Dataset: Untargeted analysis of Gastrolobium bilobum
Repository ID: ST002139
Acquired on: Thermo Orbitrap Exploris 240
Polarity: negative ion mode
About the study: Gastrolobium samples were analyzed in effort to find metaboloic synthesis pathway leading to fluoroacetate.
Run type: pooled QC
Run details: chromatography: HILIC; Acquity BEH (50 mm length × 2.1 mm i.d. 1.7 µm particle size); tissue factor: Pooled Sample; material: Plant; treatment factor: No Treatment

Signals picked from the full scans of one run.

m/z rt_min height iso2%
91.000 0.30 2.5e5 -
256.976 0.30 1.6e5 -
146.928 0.30 6.7e4 -
272.883 0.30 6.0e4 -
217.880 0.30 4.1e4 -
383.190 0.31 1.3e5 -
312.836 0.31 1.1e5 -
91.009 0.31 8.4e4 -
157.901 0.31 7.5e4 -
394.056 0.31 7.4e4 -
230.997 0.31 6.8e4 -
207.051 0.31 6.4e4 -
327.161 0.31 3.6e4 -
158.054 0.31 3.4e4 -
257.857 0.31 3.2e4 -
174.887 0.31 2.9e4 -
216.981 0.31 2.9e5 -
219.051 0.31 2.3e5 -
118.924 0.31 1.7e5 -
237.062 0.31 1.5e5 -
185.911 0.31 8.2e4 -
236.961 0.31 7.5e4 -
348.907 0.31 5.7e4 -
274.987 0.31 4.8e4 -
227.033 0.31 4.6e4 -
245.875 0.31 4.4e4 -
209.022 0.31 4.4e4 -
120.032 0.31 4.0e4 -
185.043 0.31 3.6e4 -
202.882 0.31 3.4e4 -
328.810 0.32 6.3e4 -
242.028 0.32 5.1e4 -
345.022 0.32 4.8e4 -
256.997 0.32 3.9e4 -
216.945 0.32 3.7e4 -
188.950 0.32 3.4e4 -
356.160 0.32 3.4e4 -
258.992 0.32 4.9e5 -
137.036 0.32 2.4e5 -
325.184 0.32 1.7e5 -
97.066 0.32 1.4e5 -
244.044 0.32 8.4e4 -
407.008 0.32 6.0e4 -
213.038 0.32 4.8e4 -
236.953 0.32 3.3e4 -
119.924 0.32 3.1e4 -
273.007 0.33 1.3e5 -
101.024 0.33 7.1e4 -
403.065 0.33 6.4e4 -
241.989 0.33 4.5e4 -
234.832 0.33 3.9e4 -
374.049 0.33 3.9e4 -
313.836 0.33 3.0e4 -
244.976 0.33 4.0e5 -
309.119 0.33 3.4e5 -
71.014 0.33 3.2e5 -
335.077 0.33 2.6e5 -
325.049 0.33 2.6e5 29
311.169 0.33 2.2e5 -
326.109 0.33 1.9e5 -
242.960 0.33 1.9e5 -
230.028 0.33 1.5e5 -
131.071 0.33 1.2e5 -
299.090 0.33 1.1e5 -
357.059 0.33 9.8e4 -
265.976 0.33 6.8e4 -
101.061 0.33 6.4e4 -
143.035 0.33 6.0e4 -
258.060 0.33 5.4e4 -
57.976 0.33 4.7e4 -
99.045 0.33 4.2e4 -
235.926 0.33 3.6e4 -
435.130 0.33 3.2e4 -
260.039 0.33 3.0e4 -
100.938 0.33 2.9e4 -
319.167 0.33 1.7e5 -
308.092 0.33 5.7e4 -
377.106 0.33 4.0e4 -
361.089 0.33 4.0e4 -
241.070 0.33 3.4e4 -
447.093 0.34 3.7e5 7
382.162 0.34 1.6e5 -
297.153 0.34 1.2e5 -
167.932 0.34 8.3e4 -
173.009 0.34 7.6e4 -
285.979 0.34 6.9e4 -
319.028 0.34 5.2e4 -
355.144 0.34 3.6e4 -
237.077 0.34 3.0e4 -
166.051 0.34 3.5e5 -
510.089 0.34 1.2e5 -
268.031 0.34 9.7e4 -
82.954 0.34 9.3e4 -
231.027 0.34 7.6e4 -
362.073 0.34 5.3e4 -
405.169 0.34 4.6e4 -
291.200 0.34 3.3e4 -
145.950 0.34 3.0e4 -
299.078 0.34 3.0e4 -
415.198 0.35 2.5e5 -
262.965 0.35 1.6e5 -
248.018 0.35 1.6e5 -
199.981 0.35 1.0e5 -
187.061 0.35 9.0e4 -
303.968 0.35 5.7e4 -
187.861 0.35 5.6e4 -
339.200 0.35 5.2e4 -
217.065 0.35 5.1e4 -
229.072 0.35 3.5e4 -
169.929 0.35 3.4e4 -
193.035 0.35 1.2e5 -
316.909 0.35 8.6e4 -
215.092 0.35 6.6e4 -
199.850 0.35 4.5e4 -
439.161 0.35 4.2e4 -
82.972 0.35 3.3e4 -
214.880 0.36 1.5e5 -
196.853 0.36 7.8e4 -
257.819 0.36 7.8e4 -
194.856 0.36 7.8e4 -
255.822 0.36 7.2e4 -
255.932 0.36 4.0e4 -
195.811 0.36 3.7e4 -
198.851 0.36 3.1e4 -
214.929 0.36 2.8e5 -
417.213 0.36 2.0e5 -
431.192 0.36 1.4e5 -
391.001 0.36 1.0e5 -
129.019 0.36 9.6e4 -
197.852 0.36 8.4e4 -
463.143 0.36 5.9e4 -
195.855 0.36 5.7e4 -
463.046 0.36 4.6e4 -
221.875 0.37 4.5e5 -
320.971 0.37 4.1e5 -
223.872 0.37 3.8e5 -
177.056 0.37 3.4e5 -
236.005 0.37 3.2e5 -
363.120 0.37 3.1e5 -
284.041 0.37 2.6e5 -
321.997 0.37 2.0e5 -
249.997 0.37 1.2e5 -
342.095 0.37 1.2e5 -
502.157 0.37 1.1e5 -
225.870 0.37 8.8e4 -
236.041 0.37 8.1e4 -
173.046 0.37 5.0e4 -
249.922 0.37 4.6e5 -
263.016 0.37 4.2e5 -
346.078 0.37 4.0e5 -
204.932 0.37 3.8e5 -
264.945 0.37 3.7e5 -
121.030 0.37 2.8e5 -
246.927 0.37 2.2e5 -
249.849 0.37 1.8e5 -
424.136 0.37 1.4e5 -
320.074 0.37 1.4e5 -
251.846 0.37 1.2e5 -
352.992 0.37 1.0e5 -
425.135 0.37 9.5e4 -
474.041 0.37 7.4e4 -
290.088 0.37 6.0e4 -
191.020 0.38 3.6e5 -
247.917 0.38 2.7e5 -
161.082 0.38 2.3e5 -
276.868 0.38 2.0e5 -
202.929 0.38 2.0e5 -
303.887 0.38 2.0e5 -
316.921 0.38 1.8e5 -
186.906 0.38 1.6e5 -
249.153 0.38 1.5e5 -
169.021 0.38 1.4e5 -
129.936 0.38 1.0e5 -
200.020 0.38 1.0e5 -
281.879 0.38 9.9e4 -
233.936 0.38 9.7e4 -
341.943 0.38 9.3e4 -
179.035 0.38 7.9e4 -
161.885 0.38 7.3e4 -
160.918 0.38 6.4e4 -
243.124 0.38 6.3e4 -
226.909 0.38 6.1e4 -
62.985 0.38 4.4e5 -
266.912 0.38 3.5e5 -
222.874 0.38 2.2e5 -
171.066 0.38 1.8e5 -
245.903 0.38 1.3e5 -
259.878 0.38 1.3e5 -
332.895 0.38 1.3e5 -
260.897 0.38 1.1e5 -
207.906 0.38 1.1e5 -
280.908 0.38 1.0e5 -
311.857 0.38 9.2e4 -
382.839 0.38 8.9e4 -
130.992 0.38 6.4e4 -
510.112 0.38 5.6e4 -
249.893 0.38 3.0e5 -
173.926 0.38 2.6e5 -
536.104 0.38 2.4e5 -
299.892 0.38 2.2e5 -
219.919 0.38 2.0e5 -
492.115 0.38 2.0e5 -
286.896 0.38 1.9e5 -
195.906 0.38 1.5e5 -
237.036 0.38 1.4e5 -
159.887 0.38 1.4e5 -
236.909 0.38 1.4e5 -
239.904 0.38 1.1e5 -
258.171 0.38 9.9e4 -
278.865 0.38 8.0e4 -
320.099 0.38 8.0e4 -
396.150 0.38 6.3e4 -
263.918 0.39 1.6e5 -
251.890 0.39 1.6e5 -
196.025 0.39 1.3e5 -
192.919 0.39 1.1e5 -
188.904 0.39 1.0e5 -
321.167 0.39 9.2e4 -
147.963 0.39 7.6e4 -
168.041 0.39 3.3e5 -
231.037 0.39 2.4e5 -
191.056 0.39 2.1e5 -
326.073 0.39 1.4e5 -
309.860 0.39 1.4e5 -
202.085 0.39 5.7e4 -
247.892 0.40 2.4e5 -
227.055 0.40 1.7e5 -
279.928 0.40 1.0e5 -
148.970 0.40 9.6e4 -
80.975 0.40 7.1e4 -
163.897 0.40 5.6e4 -
287.089 0.40 4.0e5 -
203.082 0.40 2.7e5 -
226.869 0.40 1.2e5 -
208.032 0.40 1.0e5 -
250.057 0.40 7.6e4 -
246.895 0.40 6.0e4 -
389.063 0.41 1.9e5 -
137.892 0.41 1.5e5 -
210.026 0.41 1.1e5 -
400.118 0.41 9.7e4 -
267.910 0.41 9.5e4 -
263.892 0.41 6.9e4 -
337.879 0.41 6.8e4 -
273.883 0.41 1.2e5 -
215.092 0.41 8.7e4 -
262.908 0.41 8.1e4 -
248.902 0.41 6.7e4 -
386.120 0.41 6.5e4 -
294.076 0.42 4.4e5 -
189.077 0.42 1.7e5 -
254.052 0.42 1.3e5 -
132.900 0.42 1.2e5 -
442.110 0.42 1.2e5 -
62.000 0.42 1.1e5 -
227.062 0.42 8.5e4 -
190.916 0.42 7.9e4 -
251.846 0.42 7.5e4 -
173.045 0.42 5.9e4 -
145.014 0.42 5.3e4 -
177.908 0.42 3.3e5 -
99.926 0.42 2.3e5 -
116.921 0.42 1.6e5 -
285.007 0.42 9.1e4 -
250.927 0.42 7.6e4 -
256.085 0.42 6.5e4 -
442.076 0.42 5.5e4 -
194.906 0.42 2.2e5 -
201.077 0.42 1.3e5 -
435.188 0.42 1.2e5 -
294.047 0.42 1.1e5 -
382.839 0.42 7.4e4 -
283.989 0.42 6.1e4 -
315.930 0.43 2.5e5 -
244.897 0.43 1.4e5 -
278.068 0.43 1.4e5 -
311.857 0.43 9.3e4 -
174.041 0.43 1.3e5 -
253.889 0.43 1.2e5 -
87.009 0.43 8.5e4 -
379.161 0.43 7.8e4 -
216.854 0.43 7.2e4 -
326.109 0.43 6.7e4 -
320.074 0.43 5.7e4 -
304.087 0.44 4.4e5 -
135.895 0.44 2.8e5 -
145.919 0.44 1.3e5 -
212.911 0.44 1.2e5 -
209.949 0.44 1.2e5 -
133.014 0.44 1.2e5 -
389.135 0.44 3.5e5 -
224.871 0.44 2.1e5 -
426.116 0.44 1.9e5 -
189.040 0.44 1.2e5 -
405.038 0.44 1.0e5 -
290.070 0.44 8.5e4 -
157.051 0.44 6.2e4 -
302.088 0.45 3.1e5 -
452.131 0.45 1.6e5 -
266.045 0.45 1.4e5 -
480.246 0.45 1.0e5 -
234.820 0.45 9.0e4 -
304.103 0.45 7.0e4 -
420.079 0.45 6.7e4 -
195.855 0.45 6.4e4 -
244.976 0.45 6.4e4 -
474.041 0.45 6.0e4 -
368.966 0.45 9.0e4 -
263.891 0.45 5.8e4 -
248.930 0.45 5.7e4 -
449.152 0.45 4.5e4 -
145.051 0.46 3.1e5 -
161.046 0.46 1.6e5 -
200.859 0.46 1.4e5 -
452.203 0.46 1.2e5 -
50.022 0.46 1.0e5 -
197.852 0.46 1.0e5 -
392.157 0.46 9.0e4 -
199.850 0.46 7.9e4 -
302.975 0.46 5.2e4 -
197.808 0.46 4.1e4 -
243.124 0.46 4.1e4 -
203.050 0.46 2.9e5 -
201.906 0.46 1.7e5 -
153.869 0.46 1.7e5 -
155.866 0.46 1.1e5 -
434.212 0.46 1.0e5 -
394.172 0.46 1.0e5 -
382.162 0.46 9.1e4 -
375.166 0.46 7.7e4 -
257.819 0.46 7.3e4 -
255.822 0.46 6.4e4 -
168.989 0.46 4.2e4 -
259.816 0.46 4.1e4 -
377.182 0.46 1.4e5 -
160.918 0.46 4.6e4 -
99.045 0.46 3.1e4 -
193.072 0.46 2.9e4 -
229.901 0.47 2.5e5 -
150.890 0.47 3.7e4 -
390.104 0.47 3.6e4 -
373.114 0.47 3.4e4 -
265.972 0.47 3.2e4 -
160.936 0.47 1.5e5 -
182.994 0.47 1.2e5 -
139.004 0.47 1.2e5 -
346.078 0.47 6.3e4 -
415.197 0.47 5.9e4 -
329.088 0.47 4.0e4 -
159.939 0.47 3.5e4 -
287.088 0.48 4.0e5 -
241.083 0.48 1.3e5 -
277.059 0.48 8.9e4 -
185.911 0.48 8.8e4 -
196.853 0.48 6.4e4 -
194.856 0.48 6.4e4 -
187.861 0.48 3.9e4 -
385.114 0.48 2.6e5 -
448.110 0.48 2.5e5 -
132.868 0.48 9.3e4 -
504.172 0.48 9.3e4 -
241.108 0.48 4.7e4 -
335.077 0.48 4.5e4 -
267.087 0.48 4.3e4 -
487.182 0.48 4.1e4 -
161.935 0.48 3.0e4 -
352.067 0.49 1.6e5 -
200.950 0.49 1.3e5 -
216.854 0.49 4.4e4 -
185.082 0.49 1.3e5 -
417.213 0.49 1.3e5 -
289.072 0.49 1.3e5 -
434.203 0.49 1.2e5 -
403.161 0.49 4.8e4 -
280.104 0.49 4.5e4 -
136.863 0.49 3.8e4 -
231.037 0.49 3.3e4 -
355.104 0.50 4.7e5 -
300.109 0.50 1.0e5 -
447.135 0.50 7.6e4 -
346.114 0.50 5.0e4 -
213.880 0.50 4.9e4 -
423.090 0.50 3.5e4 -
217.108 0.50 1.8e5 -
262.965 0.50 9.0e4 -
391.080 0.50 5.8e4 -
277.067 0.50 4.9e4 -
363.105 0.50 4.8e4 -
89.005 0.50 3.3e4 -
171.030 0.50 3.2e4 -
228.945 0.50 3.0e4 -
257.030 0.50 2.9e4 -
163.040 0.50 2.7e5 -
68.996 0.50 6.4e4 -
304.086 0.50 5.5e4 -
175.981 0.50 4.0e4 -
285.007 0.50 3.9e4 -
331.006 0.50 3.7e4 -
113.024 0.50 3.3e4 -
447.093 0.51 8.9e4 -
